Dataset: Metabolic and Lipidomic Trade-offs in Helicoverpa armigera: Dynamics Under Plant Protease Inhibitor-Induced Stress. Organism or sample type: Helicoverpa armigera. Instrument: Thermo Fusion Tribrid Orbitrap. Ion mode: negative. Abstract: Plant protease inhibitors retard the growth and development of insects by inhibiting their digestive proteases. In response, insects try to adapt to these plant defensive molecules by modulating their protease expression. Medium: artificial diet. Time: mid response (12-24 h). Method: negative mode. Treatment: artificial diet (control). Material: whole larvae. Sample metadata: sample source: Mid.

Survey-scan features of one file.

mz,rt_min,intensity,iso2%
757.5226,9.25,3.7e4,-
500.8529,9.25,3.2e4,-
550.4466,9.25,2.6e4,-
797.4916,9.25,2.3e4,-
958.5043,9.25,2.2e4,-
540.4193,9.25,1.8e4,-
571.4372,9.25,1.5e4,-
866.4821,9.25,1.0e4,-
842.7885,9.25,9.9e3,-
1001.4536,9.25,8.2e3,-
569.3523,9.28,3.6e4,-
890.5170,9.28,3.2e4,-
772.8031,9.28,1.5e4,-
1094.4783,9.28,1.2e4,-
907.5348,9.28,9.6e3,-
719.4256,9.28,9.2e3,-
1162.4659,9.28,8.2e3,-
1171.4411,9.31,1.6e4,-
1026.4912,9.31,1.5e4,-
949.5064,9.31,1.2e4,-
785.4886,9.31,1.0e4,-
967.4784,9.34,4.6e4,-
741.5529,9.34,2.9e4,-
1035.4655,9.34,2.8e4,-
1103.4532,9.34,2.7e4,-
661.4826,9.34,2.6e4,-
517.2665,9.34,2.1e4,-
617.4669,9.34,1.6e4,-
459.3272,9.34,1.0e4,-
993.4941,9.37,6.5e4,16
1129.4689,9.37,3.4e4,21
410.3147,9.37,2.3e4,-
1197.4562,9.37,1.9e4,-
983.4656,9.37,1.2e4,-
690.4981,9.37,1.2e4,-
693.4949,9.37,1.2e4,-
658.8902,9.37,1.1e4,-
915.4785,9.37,1.0e4,-
731.5092,9.37,1.0e4,-
1187.4287,9.37,9.8e3,-
